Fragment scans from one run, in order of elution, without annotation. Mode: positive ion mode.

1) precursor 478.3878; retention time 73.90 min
418.359:11 419.327:7 420.365:11 421.276:5 430.380:6 433.503:9 442.473:8 443.391:12 460.325:100 461.287:54 462.282:7

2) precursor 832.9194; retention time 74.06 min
281.244:17 341.122:10 355.249:51 356.240:30 417.793:5 503.338:9 504.241:6 549.018:7 561.491:5 577.285:5 579.541:6 580.465:15 581.398:6 689.965:5 726.179:5 730.667:6 743.419:6 771.836:5 772.941:21 773.886:12 774.889:7 789.313:5 796.786:6 805.006:6 815.021:100 815.991:92 816.611:7 823.699:5

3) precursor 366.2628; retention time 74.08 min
123.134:5 211.018:4 266.185:7 295.269:5 306.210:10 307.117:10 320.272:6 322.271:11 324.273:8 330.366:10 331.232:13 348.362:100 349.283:40 350.314:5

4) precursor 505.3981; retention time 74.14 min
223.214:5 253.150:6 281.032:6 283.110:6 342.104:4 411.311:4 417.324:5 419.306:5 429.419:8 431.305:9 443.392:5 445.423:13 447.393:13 461.436:6 469.531:7 471.462:7 487.495:100 488.473:22

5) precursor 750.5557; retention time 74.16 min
364.333:6 394.424:6 466.456:6 477.202:5 487.841:5 493.711:7 504.408:6 505.447:7 508.540:6 579.265:4 637.727:7 646.724:5 655.824:5 658.521:6 662.521:6 674.969:5 678.152:4 690.594:22 691.790:6 692.651:8 701.713:4 703.882:5 714.588:10 715.719:7 716.797:8 732.712:100 733.691:58 739.800:7

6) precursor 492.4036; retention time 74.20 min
238.243:5 325.264:6 329.143:4 377.321:7 401.296:4 404.389:5 405.389:7 406.812:4 416.423:6 419.433:5 430.218:5 432.325:25 433.504:9 434.303:10 436.397:7 439.321:4 445.496:4 447.445:36 449.198:9 450.972:11 455.300:6 456.461:14 457.528:10 474.320:100 475.359:69 476.312:6 483.446:11 484.073:8

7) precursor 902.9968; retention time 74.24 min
130.860:3 184.072:7 188.073:3 189.864:3 217.048:3 399.680:3 445.246:3 457.164:3 584.594:3 589.819:4 602.966:4 603.533:8 647.717:4 710.717:3 779.388:3 797.824:3 802.168:4 902.996:100

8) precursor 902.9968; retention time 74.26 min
603.641:10 814.774:5 843.035:7 884.473:11 885.216:43 886.093:100

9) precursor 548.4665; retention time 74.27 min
91.030:35 97.101:58 106.894:41 109.101:100 119.091:37 120.995:72 123.116:61 133.086:64 166.812:40 173.842:40 188.125:43 220.998:39 250.744:43 276.305:36 279.933:44 281.292:47 326.875:43 358.095:42 443.058:44

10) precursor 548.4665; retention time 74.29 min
227.202:4 306.306:7 362.310:6 417.007:5 418.411:6 453.387:5 471.363:11 472.403:6 474.836:11 475.502:60 488.493:11 489.325:6 490.459:10 503.735:9 513.526:16 530.560:100 531.457:76 532.445:5 540.178:5

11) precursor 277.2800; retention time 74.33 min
132.078:28 146.173:100 221.244:6 235.222:4 259.205:12

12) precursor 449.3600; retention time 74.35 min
85.103:16 86.050:6 99.094:17 100.055:9 141.110:63 149.079:7 151.129:4 288.022:4 289.219:41 290.212:81 291.207:93 301.355:4 308.290:18 309.310:31 309.944:5 361.377:4 373.458:10 390.390:10 391.439:19 393.172:5 403.409:10 407.159:5 417.360:4 431.449:100 432.415:31 433.177:24

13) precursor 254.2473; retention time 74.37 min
114.049:15 155.169:14 164.126:6 168.124:11 178.191:9 182.157:5 194.188:28 195.230:83 196.183:12 197.228:10 208.184:9 210.204:5 212.089:16 218.238:13 226.277:9 236.249:100 237.180:49 237.927:5

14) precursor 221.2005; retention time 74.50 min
125.061:6 137.160:7 145.134:5 149.003:17 149.942:4 161.159:25 162.064:7 163.182:8 165.151:16 175.210:8 177.216:8 179.207:20 186.151:5 193.163:29 203.234:100 203.936:12

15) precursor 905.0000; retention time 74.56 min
590.743:13 591.836:20 592.823:17 844.941:18 868.779:14 886.252:99 887.247:100 888.097:99

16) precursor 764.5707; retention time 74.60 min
408.365:8 448.711:10 507.302:6 551.688:7 576.828:7 579.664:13 618.297:8 623.640:9 630.711:7 632.730:9 646.638:6 650.979:9 668.841:17 677.569:10 682.835:8 687.866:13 689.017:7 700.811:7 704.764:21 706.867:15 728.243:7 728.881:11 729.885:12 732.162:8 746.005:16 746.780:100 747.736:46 755.540:10

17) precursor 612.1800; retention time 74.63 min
149.044:22 167.055:7 221.083:30 222.084:8 223.080:12 239.094:19 241.091:9 281.050:10 282.051:6 283.047:8 285.009:27 286.009:11 287.006:18 299.061:19 300.061:9 301.058:14 346.973:4 355.068:67 356.069:39 357.066:100 402.981:12 416.036:4 417.033:12 420.992:9

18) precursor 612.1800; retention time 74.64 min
281.063:4 283.211:5 355.089:56 356.055:39 357.139:100 373.223:7 554.440:5 579.152:8 593.592:6 594.526:13 595.429:15

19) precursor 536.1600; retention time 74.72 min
149.044:45 167.055:13 221.083:10 223.063:10 239.094:6 281.050:57 299.061:100 341.017:8 344.975:14 359.027:15 415.035:55 417.856:4 476.868:9 503.105:9

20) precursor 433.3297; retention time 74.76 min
85.081:9 99.121:9 127.103:28 141.064:33 149.021:9 208.911:14 211.042:11 275.087:48 289.109:56 293.219:14 307.215:13 318.933:13 320.929:100 321.953:10 322.907:64 373.315:4 387.421:5 397.342:5 415.342:52 416.391:24

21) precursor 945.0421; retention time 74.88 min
857.275:5 885.022:7 909.144:7 910.099:6 927.016:57 928.178:100 945.030:27

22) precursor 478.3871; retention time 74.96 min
309.355:4 360.421:5 391.365:4 392.442:6 400.422:5 418.221:13 419.111:11 420.299:22 427.391:5 432.410:8 433.349:9 437.400:5 441.714:4 443.296:10 459.561:23 460.425:100 461.420:44 469.654:9

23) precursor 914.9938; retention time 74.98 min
95.085:6 97.101:3 100.085:3 106.896:3 109.101:9 113.905:3 143.885:3 147.905:3 209.969:3 238.791:3 247.943:3 309.381:4 331.657:3 357.263:3 367.996:4 378.353:3 420.348:3 636.864:4 643.984:4 896.019:3 914.997:100

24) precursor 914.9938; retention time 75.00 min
560.695:4 630.409:5 658.691:5 768.887:4 784.583:9 798.235:5 815.183:9 826.995:8 841.258:11 851.803:4 853.633:5 854.926:14 855.910:15 857.536:8 858.598:7 869.115:5 869.923:6 870.807:6 879.224:10 880.150:13 880.908:5 883.186:8 884.152:6 893.963:4 897.056:100 898.032:72 898.816:5 906.335:4

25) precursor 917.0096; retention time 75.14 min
367.366:8 425.953:6 461.295:6 674.596:5 705.350:5 713.535:8 717.653:6 729.852:5 742.999:5 767.062:7 783.902:6 786.843:6 829.684:9 843.500:13 854.863:8 856.981:13 857.972:13 863.883:9 872.606:8 881.271:21 883.118:8 885.438:9 886.601:18 889.243:7 890.183:7 897.900:6 899.050:93 900.137:100

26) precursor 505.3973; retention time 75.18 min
123.114:4 281.052:14 283.093:15 349.161:4 417.198:9 427.737:4 445.384:11 446.775:5 447.437:12 469.449:8 487.494:100 488.591:10 489.267:4 497.202:17

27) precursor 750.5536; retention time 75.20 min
283.297:8 291.256:8 364.410:16 384.679:8 387.209:8 416.379:10 470.384:10 483.079:9 599.690:8 621.858:8 632.726:36 640.782:9 662.932:11 665.570:13 674.710:11 687.883:9 689.520:10 690.732:25 691.894:12 692.620:13 695.049:10 706.745:19 707.687:12 714.804:14 715.674:11 731.921:33 732.849:100 733.716:68

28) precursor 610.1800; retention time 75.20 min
149.044:15 167.055:5 221.083:24 239.094:16 281.050:12 285.009:28 296.330:6 297.334:5 299.061:21 344.975:5 353.396:6 355.069:100 400.983:11 415.035:9 418.994:8 591.661:8

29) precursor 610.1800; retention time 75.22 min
221.070:5 281.075:5 355.111:100 371.122:6 577.144:6 591.753:8 592.645:6 593.347:5

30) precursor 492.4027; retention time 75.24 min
123.159:4 168.077:8 325.288:6 358.330:4 374.163:4 414.253:7 419.476:4 430.674:4 432.385:17 433.425:20 434.458:16 435.276:5 447.491:29 450.454:7 456.451:13 457.372:20 474.476:100 475.427:41 476.456:5 483.817:12

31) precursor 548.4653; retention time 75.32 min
306.236:7 361.289:4 418.457:4 419.465:6 422.479:4 430.469:6 439.442:7 443.448:7 459.315:4 461.379:5 463.431:4 471.487:18 472.535:5 474.767:10 475.539:55 487.417:5 488.512:9 489.392:15 490.437:13 491.355:4 504.527:7 512.405:8 513.433:17 530.413:100 531.456:93 532.691:6 539.631:8

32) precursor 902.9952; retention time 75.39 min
590.819:6 591.829:9 603.172:7 603.781:22 646.762:9 815.708:6 842.747:10 843.844:6 845.160:5 856.997:7 857.782:6 858.915:5 866.902:11 867.985:15 884.983:73 886.017:100 887.053:7

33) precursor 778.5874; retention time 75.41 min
365.246:5 392.344:17 416.047:8 531.584:5 538.628:4 578.783:6 592.996:5 606.183:4 618.698:5 638.850:4 671.078:5 685.994:5 690.814:4 693.499:6 702.817:6 718.779:17 719.678:5 720.726:12 734.878:5 742.616:13 743.695:100 748.344:5 749.828:9 760.173:15 760.812:57 761.820:92 762.726:5 769.832:7

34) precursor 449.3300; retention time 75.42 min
85.106:12 86.107:7 141.057:49 142.094:51 150.941:8 167.154:5 278.304:5 289.235:24 290.167:71 291.250:81 305.230:6 307.224:7 308.284:20 309.304:26 356.336:5 372.352:6 389.356:13 390.362:8 391.315:14 393.153:6 403.428:12 413.498:13 417.808:7 431.345:100 432.377:29 433.282:31

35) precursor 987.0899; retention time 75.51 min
659.696:4 866.326:4 869.133:6 900.872:4 927.236:16 927.999:10 951.291:5 952.162:6 968.586:18 969.392:70 970.227:100

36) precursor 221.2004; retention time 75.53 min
111.119:5 133.138:5 135.168:8 139.132:7 146.999:10 161.102:17 163.200:17 165.134:12 175.140:18 179.186:14 193.226:14 203.242:100 205.984:5

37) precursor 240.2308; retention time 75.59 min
86.056:9 100.124:35 141.182:8 155.183:4 164.138:16 180.107:10 181.176:100 223.165:15

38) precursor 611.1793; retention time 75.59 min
149.044:23 167.055:7 221.083:27 222.084:8 223.080:11 239.094:16 241.090:9 281.050:10 282.051:6 283.048:8 285.009:26 286.009:11 287.005:19 299.060:17 300.063:6 301.058:15 346.972:5 355.069:59 356.069:41 357.066:100 400.983:5 402.982:14 417.032:12 420.992:7

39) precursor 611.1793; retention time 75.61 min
221.070:5 283.069:5 355.112:57 356.112:34 357.094:100 371.206:5 373.226:6 579.371:8 593.714:7 594.611:9 595.502:12

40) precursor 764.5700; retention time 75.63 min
432.002:5 474.572:7 476.404:6 484.473:6 508.225:5 532.610:4 563.811:5 575.576:4 596.678:6 620.711:5 623.759:12 663.375:6 675.713:5 677.364:5 688.767:8 700.930:9 704.482:16 705.597:6 706.602:19 716.863:12 729.510:10 733.295:7 739.150:6 742.793:5 746.777:100 747.746:23 755.621:9 756.313:7

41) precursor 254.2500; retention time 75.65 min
100.088:29 111.144:8 112.084:5 114.127:13 136.026:6 140.077:10 149.056:5 150.106:5 154.125:10 164.097:5 178.195:20 180.107:5 182.227:5 184.109:4 194.187:21 195.162:100 196.195:10 210.209:8 212.053:19 213.204:7 219.219:7 226.132:6 236.117:96 237.212:43

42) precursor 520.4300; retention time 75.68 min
282.136:5 446.390:4 447.425:4 461.259:5 462.533:7 485.426:7 502.414:46 503.340:100 504.207:10

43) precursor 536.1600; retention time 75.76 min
149.044:43 167.055:13 221.084:9 223.063:11 239.094:6 281.050:56 299.061:100 341.017:8 344.975:13 359.028:16 415.035:53 417.857:5 476.869:10 503.106:9

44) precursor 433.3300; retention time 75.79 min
127.038:33 141.133:27 148.929:10 209.032:5 211.016:8 275.183:49 289.116:58 293.237:13 307.266:18 319.029:11 320.957:100 321.939:9 322.948:68 323.995:5 345.237:6 375.371:8 397.208:5 415.371:40 416.336:26

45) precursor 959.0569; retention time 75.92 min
106.893:1 133.948:1 143.026:1 237.101:1 253.881:1 646.719:10 647.722:3 705.798:1 769.845:1 770.755:1 866.463:1 941.045:5 942.047:3 959.058:100

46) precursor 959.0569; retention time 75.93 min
255.207:5 352.264:6 516.349:7 548.511:4 574.739:5 633.649:4 646.882:27 648.023:16 651.934:5 657.602:5 744.943:6 765.986:5 799.929:6 805.120:8 855.117:8 871.693:4 874.820:6 896.023:6 899.026:18 899.844:12 900.947:7 917.354:6 924.219:21 939.635:5 941.063:100 942.112:95 942.828:19 952.768:8

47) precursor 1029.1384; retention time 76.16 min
448.441:9 561.739:7 578.305:7 645.727:8 647.906:11 678.044:12 687.775:7 705.392:8 716.838:7 730.304:9 759.756:10 776.756:8 777.725:12 798.959:7 856.068:10 871.353:7 908.354:7 927.423:15 966.069:7 969.061:25 971.114:10 987.296:10 994.148:10 995.929:8 996.940:12 998.939:16 1011.068:87 1012.251:100

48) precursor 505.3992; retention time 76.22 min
214.217:6 221.177:7 271.203:4 281.097:8 282.125:5 283.181:17 345.111:5 415.102:5 419.407:6 429.403:10 431.318:5 445.466:11 447.475:11 459.438:7 487.587:100 488.393:15 496.885:11 497.576:5

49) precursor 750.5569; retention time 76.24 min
304.289:5 351.294:4 364.317:16 387.316:16 388.086:5 390.333:16 512.621:4 536.381:6 550.453:5 602.835:5 620.518:5 632.994:4 647.605:8 662.420:14 663.531:11 665.537:7 669.628:4 674.577:9 675.897:12 689.598:5 690.700:21 691.575:7 692.699:26 694.797:6 704.611:5 714.919:14 732.674:100 733.725:24

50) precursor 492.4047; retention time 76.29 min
212.268:9 264.112:8 302.268:9 318.327:8 355.194:16 380.224:21 392.706:18 405.396:18 407.352:9 416.491:12 418.426:14 422.656:10 429.418:10 430.471:23 432.449:42 433.257:22 434.380:47 447.470:71 448.516:20 450.670:8 451.423:9 456.503:17 457.431:18 460.428:15 462.040:11 475.483:100 483.456:52 484.473:11

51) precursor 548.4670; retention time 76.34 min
99.914:39 109.101:47 133.086:100 177.113:39 209.994:53 274.123:58 306.142:56 320.213:44 344.208:41 357.832:41 382.261:45 469.327:43 506.362:46 518.399:55

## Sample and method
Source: Homo sapiens
Instrument: LTQ Orbitrap Velos
Study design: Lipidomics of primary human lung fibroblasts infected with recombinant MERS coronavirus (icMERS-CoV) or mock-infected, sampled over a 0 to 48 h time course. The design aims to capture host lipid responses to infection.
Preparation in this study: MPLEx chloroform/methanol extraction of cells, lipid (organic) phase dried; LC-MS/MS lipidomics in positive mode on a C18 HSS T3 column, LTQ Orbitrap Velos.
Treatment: icMERS-CoV infection
Material: primary lung fibroblasts
Method: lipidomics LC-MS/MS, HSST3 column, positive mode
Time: 36 h
Title: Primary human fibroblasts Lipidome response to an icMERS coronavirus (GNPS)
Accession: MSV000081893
